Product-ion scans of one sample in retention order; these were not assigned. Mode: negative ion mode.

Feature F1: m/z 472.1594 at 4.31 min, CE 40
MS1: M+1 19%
472.165;91, 418.218;81, 406.731;79, 300.980;243, 215.044;1000, 196.199;86

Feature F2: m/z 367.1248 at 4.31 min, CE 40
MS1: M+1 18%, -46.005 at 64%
367.129;718, 221.611;1000, 215.037;625, 136.650;325, 117.056;389, 103.309;376, 93.412;318, 66.812;397, 62.739;322, 54.357;332, 51.765;390

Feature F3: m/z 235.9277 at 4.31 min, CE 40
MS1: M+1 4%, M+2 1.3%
190.898;859, 152.997;1000, 137.958;699, 57.011;729

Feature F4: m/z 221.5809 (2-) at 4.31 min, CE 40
431.125;220, 373.030;223, 300.991;236, 287.042;209, 202.914;273, 192.928;1000, 191.000;258, 174.920;751, 169.072;229, 153.018;598, 149.556;195, 134.597;249, 122.159;173, 120.599;197, 113.001;191, 103.920;284, 92.995;245, 73.029;191, 70.592;194, 59.998;211

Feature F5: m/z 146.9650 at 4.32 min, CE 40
89.766;827, 62.399;1000, 55.720;645

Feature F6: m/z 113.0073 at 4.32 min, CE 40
111.002;905, 110.260;982, 91.991;865, 70.239;1000, 62.456;932

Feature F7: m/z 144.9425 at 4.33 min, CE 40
118.405;734, 113.879;840, 83.103;731, 77.766;708, 62.361;1000, 61.532;823, 59.164;726, 55.229;748, 51.404;779

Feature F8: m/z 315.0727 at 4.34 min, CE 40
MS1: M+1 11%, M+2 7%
315.073;1000, 301.013;225, 300.969;197, 153.021;243, 152.011;622, 109.030;247, 108.021;646, 82.958;61

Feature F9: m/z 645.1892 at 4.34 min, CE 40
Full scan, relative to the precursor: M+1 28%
645.196;418, 601.228;330, 329.039;349, 301.000;1000

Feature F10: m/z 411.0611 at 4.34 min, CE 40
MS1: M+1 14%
411.066;402, 300.998;281, 300.961;96, 225.838;104, 216.023;1000, 189.172;85, 174.030;87, 145.116;98, 114.986;99, 96.960;372, 57.031;82

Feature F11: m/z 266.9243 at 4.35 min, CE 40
219.259;890, 219.233;972, 198.938;498, 151.026;774, 150.043;339, 135.032;1000

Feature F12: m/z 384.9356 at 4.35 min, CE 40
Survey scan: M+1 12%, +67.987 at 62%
353.141;162, 300.983;1000, 190.922;178, 159.042;178, 112.985;501, 89.066;191, 53.031;167

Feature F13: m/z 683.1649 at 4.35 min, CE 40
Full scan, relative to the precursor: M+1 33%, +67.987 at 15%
532.167;535, 382.160;517, 301.003;1000, 263.165;534, 226.832;518, 82.979;473

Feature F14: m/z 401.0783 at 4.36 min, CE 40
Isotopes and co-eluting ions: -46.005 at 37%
300.990;410, 215.705;374, 215.679;1000, 166.644;115, 135.032;195, 115.861;115, 108.545;129, 73.853;142, 62.398;127, 62.394;190

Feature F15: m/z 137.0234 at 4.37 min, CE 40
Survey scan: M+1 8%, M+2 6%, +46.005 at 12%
129.245;988, 92.585;830, 68.657;850, 62.389;1000, 52.564;829

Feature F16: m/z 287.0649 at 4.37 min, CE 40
241.086;516, 219.079;270, 218.987;174, 217.248;1000, 157.078;329

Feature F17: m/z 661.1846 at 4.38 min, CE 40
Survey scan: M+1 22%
514.352;153, 301.009;240, 300.975;284, 215.991;1000, 215.965;430, 117.840;141, 106.983;184, 97.018;129, 63.934;117

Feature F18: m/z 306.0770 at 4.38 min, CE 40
300.974;204, 214.538;1000, 112.642;74, 77.052;71, 62.416;154, 53.116;71, 50.613;70

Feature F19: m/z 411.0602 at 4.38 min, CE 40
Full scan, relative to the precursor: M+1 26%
389.809;350, 301.009;558, 300.976;507, 115.118;277, 96.960;1000, 62.010;310, 57.034;278

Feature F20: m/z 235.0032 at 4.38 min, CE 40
221.607;1000, 221.586;332, 203.678;383, 114.310;274, 91.238;292, 87.573;309, 81.470;354, 74.550;294, 65.857;313, 62.411;353, 53.620;276

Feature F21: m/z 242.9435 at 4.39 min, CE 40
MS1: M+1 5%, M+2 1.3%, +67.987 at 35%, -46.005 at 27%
174.955;1000, 146.960;743, 118.965;151

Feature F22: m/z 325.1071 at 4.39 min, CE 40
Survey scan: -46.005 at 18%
325.112;882, 300.976;509, 227.115;233, 223.042;250, 217.811;1000, 217.786;438, 75.978;190, 71.072;203

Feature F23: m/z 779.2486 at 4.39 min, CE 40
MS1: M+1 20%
307.781;342, 300.979;469, 221.614;1000, 221.590;648, 124.525;308, 77.359;287, 74.139;282, 60.270;260

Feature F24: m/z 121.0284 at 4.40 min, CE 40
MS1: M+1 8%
121.028;1000, 92.099;60, 87.031;66, 77.042;63, 73.050;62

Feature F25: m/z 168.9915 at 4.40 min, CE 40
168.991;1000, 148.986;217, 140.951;286, 140.925;177, 125.025;334, 124.959;235, 120.991;247, 112.956;292, 111.130;130, 102.087;133, 101.024;304, 97.029;375, 96.961;348

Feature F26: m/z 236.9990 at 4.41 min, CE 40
164.055;628, 152.998;1000, 147.941;715, 112.051;604, 104.921;731

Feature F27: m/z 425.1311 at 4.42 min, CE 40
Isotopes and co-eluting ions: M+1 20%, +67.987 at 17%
425.130;315, 336.382;173, 313.356;219, 310.208;225, 300.982;328, 216.853;1000, 216.827;379, 141.140;201, 71.013;191, 59.905;190

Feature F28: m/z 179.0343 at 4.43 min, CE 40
179.034;88, 161.046;31, 150.953;190, 134.987;1000, 122.959;48, 92.994;56, 90.997;442, 89.024;44, 71.013;48, 59.013;68

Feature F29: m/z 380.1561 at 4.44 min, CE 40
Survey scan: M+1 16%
300.993;687, 271.335;447, 221.229;408, 214.881;1000, 146.083;613

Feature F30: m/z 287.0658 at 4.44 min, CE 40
241.086;1000, 219.079;561, 218.986;250, 157.078;933, 114.972;214, 56.067;197

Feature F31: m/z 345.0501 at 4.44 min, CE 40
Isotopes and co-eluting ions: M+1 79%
345.055;243, 301.006;247, 214.091;214, 214.065;1000, 213.054;92, 160.155;75, 96.961;71, 69.023;60

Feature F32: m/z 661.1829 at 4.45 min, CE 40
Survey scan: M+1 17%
419.811;119, 380.330;120, 334.323;105, 301.009;160, 295.328;113, 253.017;120, 216.196;1000, 164.962;102, 79.876;110

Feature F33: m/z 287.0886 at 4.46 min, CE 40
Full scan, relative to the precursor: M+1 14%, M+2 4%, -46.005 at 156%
241.084;1000, 219.080;506, 218.984;231, 181.898;213, 157.078;790, 82.935;203, 50.048;170

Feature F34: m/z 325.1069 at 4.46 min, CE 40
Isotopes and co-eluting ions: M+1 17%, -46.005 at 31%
325.108;792, 300.988;257, 218.128;1000, 204.788;142, 199.208;141, 62.962;139

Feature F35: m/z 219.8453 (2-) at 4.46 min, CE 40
438.568;116, 301.007;225, 248.127;100, 219.845;1000, 217.090;997, 191.934;165, 189.685;142, 187.669;112, 158.416;131, 158.082;323, 157.076;715, 127.301;116, 122.779;111, 102.069;105, 84.155;108, 62.381;111, 62.105;116, 55.481;98

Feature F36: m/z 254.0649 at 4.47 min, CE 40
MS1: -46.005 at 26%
254.068;1000, 221.622;467, 221.600;870, 217.103;318, 78.315;236, 63.955;295, 55.783;248, 55.592;238

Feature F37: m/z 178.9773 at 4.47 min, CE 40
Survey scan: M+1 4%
178.979;345, 150.953;192, 134.987;1000, 122.959;44, 92.995;52, 90.997;392, 89.024;33, 71.013;56, 59.013;71

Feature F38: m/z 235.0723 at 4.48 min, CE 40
235.076;866, 220.937;1000, 171.009;364, 170.989;305, 166.925;468, 148.041;461, 130.995;344, 93.046;252

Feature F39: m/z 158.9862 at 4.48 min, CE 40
130.983;1000, 129.020;33, 114.988;83, 102.988;316, 92.995;43, 86.993;124, 70.998;61, 68.995;34

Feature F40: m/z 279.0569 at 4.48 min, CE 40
215.117;759, 215.090;1000, 214.929;196, 119.036;141

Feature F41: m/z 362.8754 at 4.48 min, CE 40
300.986;793, 295.111;833, 241.122;454, 238.764;469, 217.070;456, 215.099;793, 215.059;497, 181.973;510, 158.980;1000

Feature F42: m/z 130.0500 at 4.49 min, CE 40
118.576;752, 87.583;773, 62.376;1000, 61.988;803

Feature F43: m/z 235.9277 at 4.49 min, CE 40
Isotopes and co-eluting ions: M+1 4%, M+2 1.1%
215.046;1000, 164.004;92, 132.991;78, 119.875;98, 104.996;73, 89.910;69, 60.060;85

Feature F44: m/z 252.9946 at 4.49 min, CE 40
153.809;658, 118.289;653, 62.467;833, 62.464;1000, 58.372;690

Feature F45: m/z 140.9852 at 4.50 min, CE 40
138.932;939, 128.930;922, 125.012;875, 120.035;876, 111.098;827, 109.998;925, 105.918;933, 87.100;754, 83.020;876, 82.906;912, 78.942;1000, 71.980;970, 70.013;955, 69.964;963, 61.017;946, 59.987;786, 55.983;875, 51.933;872, 50.924;797, 50.018;872

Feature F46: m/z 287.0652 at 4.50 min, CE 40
248.206;199, 241.084;1000, 219.080;791, 218.984;343, 157.077;969, 58.923;194

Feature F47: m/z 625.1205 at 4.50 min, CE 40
348.236;129, 329.716;120, 301.003;324, 216.037;239, 216.012;1000, 198.807;132, 111.106;127, 71.013;132, 58.084;120

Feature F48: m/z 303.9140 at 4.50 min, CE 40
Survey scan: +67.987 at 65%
300.977;449, 281.746;148, 214.017;988, 213.991;1000, 125.038;120, 115.114;123, 94.987;117

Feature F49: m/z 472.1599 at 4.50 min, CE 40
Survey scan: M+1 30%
472.165;539, 301.005;547, 217.193;215, 216.828;1000, 216.801;957, 206.098;227, 158.954;229, 120.849;221

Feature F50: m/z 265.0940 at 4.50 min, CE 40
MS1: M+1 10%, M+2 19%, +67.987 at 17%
219.845;55, 176.057;102, 150.041;1000, 133.015;230, 126.031;37, 108.019;68, 107.036;34

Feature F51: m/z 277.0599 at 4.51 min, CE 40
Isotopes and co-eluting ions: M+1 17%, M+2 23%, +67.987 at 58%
242.538;410, 221.218;1000, 219.351;372, 212.274;368, 98.424;353, 96.401;443, 56.388;370

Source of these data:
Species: Triticum aestivum
MS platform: Thermo Q Exactive HF-X Orbitrap
Preparation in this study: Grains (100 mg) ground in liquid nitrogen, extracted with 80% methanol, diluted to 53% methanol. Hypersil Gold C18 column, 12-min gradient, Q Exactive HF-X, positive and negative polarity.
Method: negative polarity, C18
Extract: 80% methanol
Material: grain
Strain: Zhoumai 22
Run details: sample source: wheat grains
Title: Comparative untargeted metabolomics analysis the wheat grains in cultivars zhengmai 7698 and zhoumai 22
